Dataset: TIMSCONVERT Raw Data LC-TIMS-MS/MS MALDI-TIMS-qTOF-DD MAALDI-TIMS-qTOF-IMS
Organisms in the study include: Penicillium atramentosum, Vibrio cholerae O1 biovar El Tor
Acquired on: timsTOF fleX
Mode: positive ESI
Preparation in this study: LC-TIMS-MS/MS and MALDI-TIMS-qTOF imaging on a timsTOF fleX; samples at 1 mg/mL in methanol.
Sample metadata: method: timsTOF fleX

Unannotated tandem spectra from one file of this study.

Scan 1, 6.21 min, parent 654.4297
    102.068 : 63
    102.069 : 84
    124.082 : 38
    124.084 : 87
    129.092 : 47
    133.087 : 66
    133.089 : 53
    153.103 : 36
    177.115 : 42
    191.134 : 38
    240.165 : 38
    279.183 : 39
    294.187 : 35
    301.188 : 36
    338.893 : 34
    610.377 : 37
    648.086 : 48
    648.424 : 100
    648.862 : 35
    649.088 : 52
    654.433 : 37
    654.437 : 56

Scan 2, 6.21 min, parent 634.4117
    102.066 : 74
    124.080 : 39
    125.082 : 47
    133.089 : 100
    177.113 : 40
    177.115 : 50
    234.149 : 44
    268.157 : 45
    272.931 : 41
    280.690 : 47
    296.207 : 39
    328.879 : 41
    329.223 : 47
    330.219 : 43
    330.227 : 40
    363.917 : 39
    377.913 : 40
    392.258 : 48
    403.254 : 48
    443.260 : 37
    471.305 : 40
    591.892 : 48

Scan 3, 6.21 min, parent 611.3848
    102.069 : 79
    109.075 : 36
    118.082 : 33
    133.087 : 100
    133.089 : 63
    266.826 : 39
    274.181 : 34
    310.861 : 57
    323.187 : 37
    329.722 : 40
    329.883 : 33
    358.236 : 36
    379.463 : 43
    422.957 : 32
    450.302 : 33
    520.666 : 43
    566.004 : 32
    587.054 : 33
    604.049 : 37
    604.060 : 61
    604.398 : 56
    611.380 : 66

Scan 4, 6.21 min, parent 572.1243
    102.068 : 61
    102.069 : 52
    103.078 : 18
    109.076 : 41
    124.080 : 21
    131.089 : 25
    133.087 : 39
    133.089 : 100
    133.091 : 55
    144.079 : 23
    177.113 : 65
    177.115 : 25
    177.117 : 24
    191.127 : 18
    228.148 : 22
    252.167 : 20
    307.196 : 36
    315.859 : 24
    348.233 : 27
    353.909 : 25
    360.747 : 22
    370.230 : 19

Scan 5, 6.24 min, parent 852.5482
    101.063 : 66
    101.064 : 59
    103.078 : 46
    117.057 : 45
    124.078 : 100
    127.077 : 63
    133.087 : 46
    133.089 : 80
    133.102 : 69
    145.103 : 56
    147.109 : 91
    155.110 : 44
    175.097 : 36
    175.099 : 45
    175.101 : 47
    193.112 : 72
    453.405 : 62
    543.347 : 46
    852.547 : 94
    852.551 : 64
    852.556 : 67
    852.561 : 87

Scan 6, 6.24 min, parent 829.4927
    102.066 : 25
    102.069 : 22
    109.076 : 25
    133.087 : 76
    134.092 : 27
    135.074 : 23
    136.077 : 36
    147.107 : 35
    718.458 : 22
    827.013 : 23
    827.017 : 24
    827.022 : 52
    827.026 : 23
    827.494 : 31
    827.517 : 49
    827.522 : 100
    827.526 : 87
    827.531 : 22
    829.487 : 26
    829.491 : 52
    829.500 : 85
    829.505 : 23

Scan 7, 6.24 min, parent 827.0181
    102.071 : 14
    103.076 : 19
    107.072 : 8
    109.076 : 14
    117.094 : 11
    124.082 : 18
    125.082 : 11
    129.092 : 10
    133.089 : 40
    135.102 : 8
    144.079 : 8
    154.112 : 8
    158.096 : 8
    177.113 : 27
    219.144 : 9
    824.515 : 13
    824.542 : 33
    825.046 : 100
    825.055 : 23
    827.022 : 33

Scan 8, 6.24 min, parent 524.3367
    102.068 : 51
    102.069 : 64
    103.076 : 38
    133.085 : 44
    133.087 : 52
    133.089 : 100
    133.091 : 41
    146.095 : 24
    149.121 : 24
    153.107 : 31
    168.109 : 33
    168.111 : 27
    177.115 : 42
    177.117 : 69
    190.121 : 24
    197.129 : 31
    220.152 : 22
    235.159 : 29
    264.173 : 22
    264.834 : 23
    265.168 : 41
    353.220 : 28

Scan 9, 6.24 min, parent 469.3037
    99.082 : 46
    102.068 : 38
    103.076 : 100
    113.062 : 40
    117.098 : 40
    133.085 : 38
    133.087 : 62
    133.091 : 58
    138.099 : 37
    146.097 : 61
    162.109 : 43
    173.100 : 40
    177.102 : 47
    177.115 : 68
    191.132 : 52
    202.117 : 51
    223.149 : 38
    275.837 : 40
    301.690 : 42
    309.708 : 40
    319.196 : 45
    467.282 : 40

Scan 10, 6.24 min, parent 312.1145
    106.066 : 5
    115.055 : 8
    115.057 : 6
    115.060 : 5
    130.062 : 7
    130.067 : 21
    130.069 : 10
    130.072 : 8
    133.067 : 5
    139.055 : 7
    143.076 : 7
    155.061 : 5
    159.073 : 7
    184.065 : 6
    191.064 : 5
    229.858 : 5
    233.053 : 6
    239.077 : 5
    312.110 : 25
    312.113 : 81
    312.116 : 100
    312.118 : 36

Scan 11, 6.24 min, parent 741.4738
    102.069 : 15
    103.041 : 19
    124.082 : 16
    133.087 : 34
    151.086 : 16
    177.115 : 15
    282.177 : 15
    309.213 : 16
    363.908 : 15
    407.256 : 17
    418.264 : 15
    462.811 : 16
    739.453 : 27
    739.462 : 32
    739.466 : 28
    739.471 : 100
    739.475 : 79
    739.479 : 29
    739.505 : 19
    739.965 : 31
    739.969 : 26
    739.973 : 25

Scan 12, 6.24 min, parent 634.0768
    102.069 : 100
    102.071 : 28
    109.076 : 40
    109.078 : 20
    124.082 : 28
    124.084 : 17
    129.092 : 25
    133.085 : 42
    133.087 : 74
    133.089 : 77
    133.091 : 22
    134.092 : 24
    146.095 : 20
    177.113 : 21
    177.115 : 26
    177.117 : 26
    197.131 : 18
    235.159 : 18
    280.190 : 24
    293.696 : 26
    353.734 : 27
    613.124 : 17

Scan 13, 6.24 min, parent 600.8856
    101.060 : 21
    101.061 : 20
    102.068 : 38
    102.069 : 100
    124.082 : 42
    124.084 : 20
    133.087 : 63
    133.089 : 67
    133.091 : 28
    177.115 : 51
    177.117 : 34
    235.156 : 14
    241.811 : 18
    260.840 : 18
    278.692 : 18
    279.180 : 23
    280.187 : 15
    294.859 : 14
    302.698 : 21
    336.213 : 17
    357.722 : 13
    414.263 : 16

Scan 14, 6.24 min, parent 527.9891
    95.025 : 40
    100.038 : 73
    111.054 : 53
    123.063 : 56
    133.087 : 39
    133.091 : 22
    147.103 : 32
    155.078 : 100
    166.081 : 69
    177.121 : 24
    181.082 : 41
    205.116 : 39
    207.055 : 45
    228.131 : 55
    287.158 : 65
    336.184 : 41
    400.220 : 30
    401.732 : 44
    434.234 : 51
    466.716 : 23
    484.807 : 36
    521.968 : 40

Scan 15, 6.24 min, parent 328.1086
    104.051 : 11
    115.055 : 12
    115.057 : 11
    118.064 : 14
    118.068 : 18
    118.070 : 13
    128.055 : 20
    246.877 : 12
    253.184 : 10
    272.123 : 40
    284.089 : 12
    286.095 : 11
    286.103 : 14
    300.111 : 21
    300.114 : 62
    300.117 : 46
    300.119 : 12
    310.098 : 23
    310.103 : 33
    311.100 : 11
    328.109 : 81
    328.111 : 100

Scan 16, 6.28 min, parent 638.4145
    102.069 : 100
    102.071 : 39
    115.079 : 29
    220.130 : 28
    223.156 : 23
    241.151 : 29
    266.170 : 24
    319.213 : 34
    322.687 : 5
    349.730 : 50
    353.737 : 20
    437.262 : 28
    561.374 : 19
    609.327 : 13

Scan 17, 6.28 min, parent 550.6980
    101.061 : 23
    102.069 : 23
    111.076 : 29
    124.084 : 27
    127.077 : 39
    133.085 : 24
    133.089 : 100
    158.092 : 22
    177.113 : 41
    177.115 : 27
    191.129 : 31
    228.153 : 29
    235.156 : 23
    250.161 : 28
    257.155 : 23
    260.179 : 31
    269.818 : 31
    271.156 : 25
    279.180 : 28
    305.211 : 34
    305.214 : 22
    346.225 : 26

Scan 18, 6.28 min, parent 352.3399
    97.101 : 4
    99.062 : 20
    157.144 : 22
    171.159 : 26
    199.189 : 9
    203.188 : 9
    255.253 : 20
    255.255 : 9
    311.315 : 100
    327.319 : 14
    329.323 : 4
    329.338 : 10
    352.341 : 62
    352.344 : 30

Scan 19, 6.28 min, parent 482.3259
    101.061 : 31
    133.085 : 33
    173.102 : 46
    177.113 : 38
    178.111 : 34
    190.121 : 37
    209.125 : 32
    214.118 : 44
    228.146 : 100
    229.149 : 47
    236.163 : 36
    237.174 : 55
    238.127 : 35
    246.146 : 31
    265.181 : 36
    271.180 : 34
    308.203 : 40
    318.883 : 49
    338.677 : 37
    375.748 : 31
    415.255 : 42
    461.921 : 47

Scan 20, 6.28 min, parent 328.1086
    106.067 : 49
    107.072 : 11
    128.051 : 13
    133.051 : 11
    142.066 : 15
    183.057 : 8
    184.833 : 3
    227.094 : 8
    272.117 : 18
    272.123 : 12
    286.095 : 16
    300.114 : 38
    300.117 : 5
    300.119 : 7
    301.092 : 9
    301.117 : 15
    310.098 : 25
    310.100 : 10
    311.092 : 12
    328.111 : 100

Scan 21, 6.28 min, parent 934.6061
    117.091 : 5
    129.094 : 30
    133.081 : 24
    133.087 : 31
    133.089 : 100
    161.111 : 35
    168.107 : 30
    203.134 : 19
    624.900 : 22

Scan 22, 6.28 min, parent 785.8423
    101.063 : 13
    102.069 : 72
    103.073 : 13
    109.080 : 12
    124.084 : 24
    127.077 : 15
    131.073 : 21
    131.091 : 13
    133.085 : 15
    133.087 : 50
    133.089 : 100
    133.096 : 18
    146.095 : 14
    151.090 : 12
    155.100 : 12
    190.119 : 12
    259.163 : 12
    417.279 : 14
    783.487 : 15
    785.833 : 21
    785.838 : 34
    785.842 : 24

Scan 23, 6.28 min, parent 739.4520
    102.069 : 34
    117.091 : 31
    124.080 : 29
    124.082 : 100
    124.084 : 33
    144.079 : 40
    177.115 : 38
    177.150 : 43
    221.142 : 52
    308.686 : 32
    325.215 : 48
    331.705 : 32
    337.730 : 31
    384.250 : 36
    394.914 : 33
    437.272 : 36
    486.308 : 40
    492.818 : 33
    518.663 : 48
    589.384 : 43
    649.398 : 33
    737.139 : 36

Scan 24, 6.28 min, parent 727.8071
    102.065 : 31
    102.068 : 68
    102.069 : 36
    102.071 : 36
    103.079 : 28
    117.091 : 43
    124.082 : 43
    131.091 : 29
    133.085 : 27
    133.087 : 52
    133.089 : 68
    177.115 : 36
    221.142 : 22
    339.888 : 25
    378.239 : 22
    378.248 : 21
    427.278 : 22
    570.347 : 22
    624.904 : 24
    696.443 : 22
    727.807 : 27
    727.811 : 100

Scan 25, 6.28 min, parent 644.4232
    102.069 : 46
    109.076 : 24
    124.082 : 29
    129.092 : 27
    133.085 : 46
    133.087 : 100
    133.089 : 42
    177.113 : 39
    177.117 : 29
    285.195 : 25
    289.863 : 28
    296.868 : 29
    311.867 : 25
    314.210 : 25
    502.315 : 36
    638.083 : 40
    638.419 : 33
    639.701 : 26
    640.069 : 36
    641.409 : 24
    644.426 : 37
    644.430 : 33

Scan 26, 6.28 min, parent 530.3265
    103.078 : 48
    133.089 : 100
    133.091 : 62
    134.093 : 41
    166.089 : 38
    177.113 : 66
    188.105 : 37
    213.114 : 57
    216.130 : 43
    224.137 : 39
    230.153 : 39
    242.165 : 58
    249.809 : 48
    313.186 : 41
    318.192 : 38
    318.953 : 42
    327.817 : 45
    327.860 : 44
    333.192 : 52
    359.185 : 49
    380.979 : 49
    445.279 : 40

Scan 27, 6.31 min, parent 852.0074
    102.071 : 38
    103.039 : 34
    103.041 : 26
    130.100 : 34
    133.087 : 100
    133.089 : 27
    147.107 : 32
    175.135 : 40
    351.206 : 30
    469.303 : 31
    629.395 : 26
    629.399 : 29
    720.951 : 29
    813.516 : 31
    849.509 : 32
    849.527 : 33
    849.541 : 35
    849.546 : 35
    850.029 : 35
    850.034 : 40
    850.038 : 32
    850.062 : 29

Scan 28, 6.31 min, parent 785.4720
    102.069 : 34
    129.092 : 57
    133.085 : 52
    133.087 : 100
    133.098 : 31
    143.091 : 28
    177.115 : 62
    177.117 : 28
    261.154 : 32
    273.174 : 40
    316.719 : 32
    323.207 : 55
    389.761 : 30
    459.272 : 42
    529.338 : 34
    783.014 : 33
    783.496 : 81
    783.505 : 68
    783.510 : 78
    785.466 : 56
    785.470 : 28
    785.475 : 49

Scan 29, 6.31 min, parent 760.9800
    102.069 : 40
    103.076 : 37
    103.078 : 15
    104.078 : 16
    109.076 : 15
    133.085 : 40
    133.087 : 23
    133.089 : 79
    133.091 : 30
    147.101 : 26
    226.152 : 23
    278.175 : 16
    758.987 : 23
    759.000 : 68
    759.004 : 83
    759.009 : 93
    759.013 : 25
    759.017 : 18
    760.978 : 52
    760.982 : 100
    760.986 : 39
    760.991 : 17

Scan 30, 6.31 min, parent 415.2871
    97.066 : 68
    105.067 : 30
    119.087 : 13
    129.092 : 30
    141.963 : 32
    145.102 : 25
    146.105 : 32
    155.084 : 27
    197.138 : 30
    210.141 : 20
    266.170 : 31
    267.177 : 55
    267.179 : 17
    269.185 : 45
    299.189 : 29
    313.186 : 21
    322.224 : 14
    355.269 : 34
    379.263 : 36
    415.284 : 56
    415.287 : 100
    415.290 : 46
